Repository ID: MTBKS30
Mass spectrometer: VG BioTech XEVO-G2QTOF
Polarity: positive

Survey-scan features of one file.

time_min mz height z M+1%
12.90 285.909 1.2e2 - -
12.90 130.012 1.2e2 - -
12.91 186.977 2.8e2 - -
12.91 153.960 1.6e2 - -
12.91 354.850 1.8e2 - -
12.91 341.806 2.6e2 - -
12.91 147.936 1.5e2 - -
12.91 140.954 1.2e2 - -
12.92 255.917 2.7e2 - -
12.92 353.831 2.0e2 - -
12.92 257.918 1.7e2 - -
12.92 193.004 1.6e2 - -
12.92 139.467 1.4e2 - -
12.92 315.816 1.4e2 - -
12.92 256.918 5.4e2 - -
12.92 354.839 3.9e2 - -
12.92 144.981 3.4e2 - -
12.92 341.814 3.2e2 - -
12.92 125.964 1.8e2 - -
12.92 283.901 1.1e2 - -
12.92 108.959 1.1e2 - -
12.93 254.912 4.8e2 - -
12.93 249.910 2.2e2 - -
12.93 313.811 1.7e2 - -
12.93 124.958 1.4e2 - -
12.93 149.930 1.3e2 - -
12.93 255.922 1.2e2 - -
12.93 258.886 3.9e2 - -
12.93 144.977 1.8e2 - -
12.93 169.984 1.5e2 - -
12.94 90.503 3.2e2 - -
12.94 188.958 2.4e2 - -
12.94 156.988 1.5e2 - -
12.95 195.990 3.8e2 - -
12.95 178.989 2.2e2 - -
12.95 109.522 1.5e2 - -
12.96 169.979 4.4e2 - -
12.96 144.986 2.2e2 - -
12.96 137.963 1.6e2 - -
12.96 146.979 1.5e2 - -
12.96 181.977 2.4e2 - -
12.96 137.989 1.9e2 - -
12.96 99.511 1.2e2 - -
12.96 91.507 1.2e2 - -
12.97 110.520 5.5e2 - -
12.97 171.990 5.1e2 - -
12.97 180.985 2.0e2 - -
12.97 190.955 2.0e2 - -
12.97 158.984 1.3e2 - -
13.00 158.003 2.9e2 - -
13.00 155.970 1.5e2 - -
13.03 169.965 2.4e2 - -
13.04 109.023 3.2e2 - -
13.04 287.889 1.7e2 - -
13.04 155.990 1.7e2 - -
13.04 178.992 1.6e2 - -
13.04 125.960 1.4e2 - -
13.04 167.981 1.2e2 - -
13.05 199.988 4.8e2 - -
13.06 147.968 1.8e2 - -
13.06 258.882 1.8e2 - -
13.06 140.952 1.7e2 - -
13.06 90.007 1.7e2 - -
13.06 96.956 1.6e2 - -
13.06 142.958 1.4e2 - -
13.06 181.982 1.1e2 - -
13.07 154.964 3.5e2 - -
13.07 195.996 3.5e2 - -
13.07 141.985 1.4e2 - -
13.07 147.930 1.3e2 - -
13.07 200.995 1.3e2 - -
13.08 183.993 1.8e2 - -
13.09 143.954 2.5e2 - -
13.09 111.968 2.3e2 - -
13.09 128.970 2.1e2 - -
13.09 287.883 1.2e2 - -
13.10 195.993 3.7e2 - -
13.10 140.995 2.2e2 - -
13.10 185.964 1.4e2 - -
13.10 131.930 1.1e2 - -
13.13 98.512 5.0e2 - -
13.13 139.962 3.3e2 - -
13.13 202.953 2.5e2 - -
13.13 111.985 2.0e2 - -
13.13 155.994 1.3e2 - -
13.14 223.991 1.4e2 - -
13.16 131.967 1.7e2 - -
13.16 184.963 1.3e2 - -
13.16 183.988 2.8e2 - -
13.16 187.958 1.9e2 - -
13.18 112.956 1.7e2 - -
13.19 96.961 2.4e2 - -
13.20 178.988 1.4e2 - -
13.20 145.958 1.2e2 - -
13.20 282.910 1.2e2 - -
13.21 142.962 4.2e2 - -
13.21 156.966 3.6e2 - -
13.21 137.963 1.2e2 - -
13.23 234.947 2.1e2 - -
13.23 219.927 1.9e2 - -
13.23 137.966 1.2e2 - -
13.24 156.988 1.3e2 - -
13.24 187.954 1.2e2 - -
13.27 112.016 3.2e2 - -
13.27 114.972 2.1e2 - -
13.28 159.969 2.3e2 - -
13.28 141.981 1.2e2 - -
13.28 258.886 3.7e2 - -
13.28 184.960 2.0e2 - -
13.28 145.929 1.8e2 - -
13.28 145.954 1.3e2 - -
13.29 183.991 1.8e2 - -
13.32 202.954 2.3e2 - -
13.32 128.973 1.6e2 - -
13.32 111.985 1.3e2 - -
13.33 97.968 4.0e2 - -
13.33 96.959 2.4e2 - -
13.33 143.953 1.6e2 - -
13.33 135.952 1.5e2 - -
13.33 161.969 1.4e2 - -
13.34 89.509 2.6e2 - -
13.34 180.994 1.8e2 - -
13.34 183.966 1.3e2 - -
13.35 169.976 3.1e2 - -
13.36 154.993 3.2e2 - -
13.36 156.968 2.4e2 - -
13.36 275.889 1.5e2 - -
13.36 188.958 1.4e2 - -
13.36 111.982 1.4e2 - -
13.37 163.943 2.1e2 - -
13.37 186.979 1.8e2 - -
13.37 140.997 1.6e2 - -
13.37 126.975 1.2e2 - -
13.38 163.937 2.4e2 - -
13.41 96.962 2.7e2 - -
13.41 199.983 1.8e2 - -
13.41 145.958 1.4e2 - -
13.42 142.954 1.7e2 - -
13.42 258.887 2.5e2 - -
13.44 187.962 2.5e2 - -
13.44 131.932 1.2e2 - -
13.44 275.895 1.1e2 - -
13.45 143.958 4.6e2 - -
13.45 139.964 4.5e2 - -
13.45 156.965 2.8e2 - -
13.45 112.019 1.2e2 - -
13.45 154.989 2.5e2 - -
13.45 182.952 1.3e2 - -
13.45 131.969 1.2e2 - -
13.45 107.946 1.1e2 - -
13.46 107.950 1.7e2 - -
13.46 183.987 1.7e2 - -
13.46 140.992 1.4e2 - -
13.46 147.933 1.3e2 - -
13.47 180.989 1.5e2 - -
13.47 199.991 1.2e2 - -
13.48 276.895 1.2e2 - -
13.49 145.926 1.9e2 - -
13.49 114.963 1.1e2 - -
13.49 200.974 1.8e2 - -
13.50 89.939 1.2e2 - -
13.51 303.886 1.6e2 - -
13.51 258.882 1.5e2 - -
13.51 112.957 1.4e2 - -
13.51 136.951 1.4e2 - -
13.52 128.970 1.3e2 - -
13.52 131.976 1.3e2 - -
13.55 96.959 2.1e2 - -
13.55 148.978 1.4e2 - -
13.56 117.938 2.1e2 - -
13.57 145.954 2.3e2 - -
13.57 140.996 2.1e2 - -
13.57 156.965 2.0e2 - -
13.58 161.970 2.3e2 - -
13.58 164.947 1.3e2 - -
13.59 139.967 3.4e2 - -
13.59 186.982 1.7e2 - -
13.60 235.868 1.6e2 - -
13.60 131.969 1.3e2 - -
13.61 171.990 1.6e2 - -
13.61 154.968 2.4e2 - -
13.62 146.935 1.9e2 - -
13.62 111.968 1.6e2 - -
13.62 131.973 1.4e2 - -
13.62 163.965 1.2e2 - -
13.64 117.934 3.1e2 - -
13.64 187.962 2.4e2 - -
13.65 140.995 1.5e2 - -
13.65 143.959 5.2e2 - -
13.66 136.954 3.6e2 - -
13.66 154.993 1.5e2 - -
13.67 142.961 5.3e2 - -
13.67 89.939 1.6e2 - -
13.70 154.965 2.1e2 - -
13.70 145.953 1.9e2 - -
13.70 131.967 1.6e2 - -
13.70 97.968 4.1e2 - -
13.70 258.892 1.5e2 - -
13.70 241.883 1.5e2 - -
13.70 145.923 1.4e2 - -
